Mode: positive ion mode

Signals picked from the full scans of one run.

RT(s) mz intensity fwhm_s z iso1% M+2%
42 153.947 1.6e1 3 - - -
42 105.966 1.0e1 4 - - -
42 354.926 9.1e0 2 - - -
43 672.826 5.0e1 3 - - -
43 123.041 3.8e1 4 - - -
43 524.899 3.6e1 2 - - -
43 132.998 3.0e1 4 - - -
43 263.931 2.9e1 3 - - -
43 105.004 2.8e1 4 - - -
43 327.893 2.7e1 3 - - -
43 701.787 2.3e1 4 - - -
43 130.969 1.8e1 4 - - -
43 156.016 1.7e1 4 - - -
43 115.988 2.6e1 4 - - -
44 265.932 2.7e1 3 - - -
46 1520.305 5.5e1 3 - - -
46 1150.480 5.1e1 5 - - -
47 1023.525 5.2e1 4 1 98 -
47 1468.306 5.1e1 3 - - -
47 1236.428 5.0e1 2 - - -
47 1192.448 4.9e1 2 - - -
47 1106.494 4.0e1 3 - - -
47 1354.390 3.7e1 3 - - -
47 1350.383 5.4e1 3 - - -
47 866.588 5.1e1 3 - - -
47 1102.488 4.5e1 2 - - -
47 913.563 4.4e1 2 - - -
47 1133.461 4.3e1 2 - - -
47 1412.323 4.1e1 2 - - -
48 999.520 5.2e1 2 - - -
48 1336.384 5.0e1 3 - - -
48 1160.428 4.9e1 4 - - -
48 1442.331 4.6e1 2 - - -
48 916.561 4.4e1 3 - - -
48 1244.408 4.2e1 2 - - -
48 936.549 4.8e1 3 - - -
51 120.063 5.3e1 3 - - -
51 131.055 3.9e1 5 - - -
51 532.859 2.7e1 3 - - -
51 446.013 1.5e1 2 - - -
52 159.077 2.8e1 2 - - -
52 608.763 2.1e1 3 - - -
52 150.063 1.1e1 3 - - -
52 215.018 5.1e1 3 - - -
53 214.849 1.3e1 3 - - -
54 130.967 1.0e1 4 - - -
55 157.048 5.4e1 2 - - -
56 161.092 4.6e1 3 - - -
56 255.103 3.8e1 5 - - -
56 265.016 2.5e1 4 - - -
56 204.086 2.5e1 5 - - -
56 446.179 2.2e1 2 - - -
56 120.065 2.1e1 4 - - -
57 253.071 4.8e1 2 - - -
57 360.150 3.8e1 5 - - -
57 115.039 3.8e1 3 - - -
57 136.061 5.2e1 2 - - -
57 1054.302 5.1e1 2 1 76 -
57 696.208 4.4e1 3 - - -
57 708.213 4.1e1 4 - - -
57 1570.480 3.4e1 3 1 76 -
57 1741.018 2.8e1 3 - - -
57 370.073 2.6e1 6 - - -
57 112.050 2.5e1 4 - - -
57 713.689 2.3e1 3 - - -
57 189.038 1.8e1 7 - - -
57 262.046 1.4e1 4 - - -
58 106.049 1.7e1 6 - - -
58 577.105 4.2e1 3 - - -
58 1179.231 2.5e1 3 - - -
58 294.000 2.5e1 3 - - -
58 293.057 2.2e1 5 - - -
59 1543.332 3.9e1 3 - - -
59 354.098 1.7e1 5 - - -
59 102.055 2.2e1 3 - - -
59 219.097 2.2e1 7 - - -
60 874.076 3.4e1 4 - - -
60 840.131 1.2e1 4 - - -
60 553.047 1.1e1 5 - - -
60 305.999 2.5e1 6 - - -
60 463.064 1.8e1 5 - - -
61 859.116 4.7e1 6 - - -
61 838.109 3.3e1 5 - - -
61 531.057 2.9e1 7 - - -
61 306.004 2.7e1 8 - - -
61 265.014 1.6e1 6 - - -
62 247.041 5.5e1 5 - - -
62 305.129 1.2e1 5 - - -
63 264.012 1.7e1 4 - - -
63 935.116 9.1e0 2 - - -
63 493.998 2.4e1 3 - - -
63 497.003 1.5e1 5 - - -
64 368.009 1.5e1 7 - - -
64 113.969 1.5e1 4 - - -
65 147.073 2.2e1 7 - - -
65 175.120 9.8e0 6 - - -
65 115.038 1.4e1 12 - - -
66 277.970 5.5e1 5 - - -
66 205.949 2.4e1 8 - - -
66 333.955 9.8e0 5 - - -
66 277.024 4.1e1 3 - - -
66 129.016 1.1e1 6 - - -
67 383.080 4.7e1 4 - - -
67 322.971 1.7e1 6 - - -
67 275.987 3.5e1 4 - - -
68 363.003 3.2e1 4 - - -
68 348.069 3.0e1 3 - - -
68 364.994 9.1e0 6 - - -
68 157.013 2.4e1 9 - - -
69 325.035 2.8e1 5 - - -
69 138.055 1.3e1 3 - - -
70 276.121 2.8e1 4 - - -
70 134.044 1.1e1 6 - - -
71 113.964 2.5e1 14 - - -
71 114.969 9.6e0 9 - - -
71 111.029 1.5e1 4 - - -
72 275.991 3.6e1 6 - - -
73 126.967 1.0e1 3 - - -
74 130.964 2.1e1 6 - - -
75 277.108 3.8e1 3 - - -
75 174.078 1.6e1 3 - - -
76 115.040 1.3e1 6 - - -
76 152.057 2.8e1 4 - - -
76 397.047 1.2e1 7 - - -
77 139.025 1.1e1 4 - - -
77 460.205 3.4e1 3 - - -
78 115.036 1.5e1 8 - - -
78 397.037 1.3e1 8 - - -
78 337.085 1.1e1 3 - - -
79 261.055 4.5e1 2 - - -
79 136.061 3.4e1 3 - - -
79 161.093 3.1e1 3 - - -
79 382.086 2.1e1 5 - - -
79 498.960 1.2e1 6 - - -
80 263.012 2.2e1 3 - - -
80 130.048 2.1e1 6 - - -
81 148.061 1.8e1 7 - - -
82 143.033 1.6e1 5 - - -
83 189.039 1.4e1 4 - - -
83 145.924 9.1e0 3 - - -
84 158.963 3.3e1 18 - - -
84 113.962 2.5e1 4 - - -
84 229.028 9.1e0 5 - - -
85 273.939 1.2e1 5 - - -
85 135.949 9.1e0 4 - - -
85 139.024 1.2e1 7 - - -
86 104.051 3.0e1 4 - - -
86 269.965 2.2e1 5 - - -
86 191.017 2.2e1 6 - - -
86 115.039 1.5e1 12 - - -
86 277.031 2.1e1 4 - - -
86 285.960 1.9e1 6 - - -
86 157.015 1.7e1 4 - - -
86 417.941 1.2e1 5 - - -
87 102.052 9.4e0 4 - - -
88 365.106 3.1e1 4 - - -
88 187.026 1.0e1 3 - - -
89 462.979 5.5e1 2 1 33 -
89 113.023 5.2e1 3 - - -
89 143.034 4.8e1 3 - - -
89 125.021 3.6e1 4 - - -
89 452.977 1.9e1 4 1 47 -
89 137.045 1.6e1 2 - - -
89 320.140 1.4e1 3 - - -
89 247.123 1.4e1 4 - - -
89 157.012 3.3e1 4 - - -
89 673.177 2.4e1 2 - - -
89 461.969 2.4e1 5 - - -
90 449.967 4.2e1 4 - - -
90 111.008 3.8e1 3 - - -
90 450.980 3.7e1 4 - - -
90 406.139 2.7e1 3 - - -
90 287.971 2.5e1 3 - - -
90 643.166 2.0e1 3 - - -
90 147.027 1.9e1 4 - - -
90 189.036 1.1e1 6 - - -
90 201.960 2.5e1 4 - - -
90 144.067 2.2e1 3 - - -
91 322.001 1.7e1 3 - - -
91 148.061 1.5e1 5 - - -
91 229.153 5.2e1 7 - - -
91 261.056 2.9e1 7 - - -
92 365.101 2.8e1 5 - - -
94 158.963 4.4e1 7 - - -
94 128.950 3.2e1 6 - - -
94 256.128 2.7e1 6 - - -
94 130.967 3.3e1 7 - - -
95 186.961 1.4e1 3 - - -
95 114.971 1.2e1 4 - - -
95 153.039 1.0e1 3 - - -
96 381.075 2.1e1 8 - - -
96 365.093 2.0e1 8 - - -
96 148.055 1.1e1 4 - - -
98 111.025 1.1e1 5 - - -
99 186.959 2.3e1 9 - - -
100 182.082 2.0e1 9 - - -
100 127.040 9.1e0 9 - - -
102 118.946 1.1e1 3 - - -
102 145.932 2.1e1 4 - - -
103 166.061 2.0e1 5 - - -
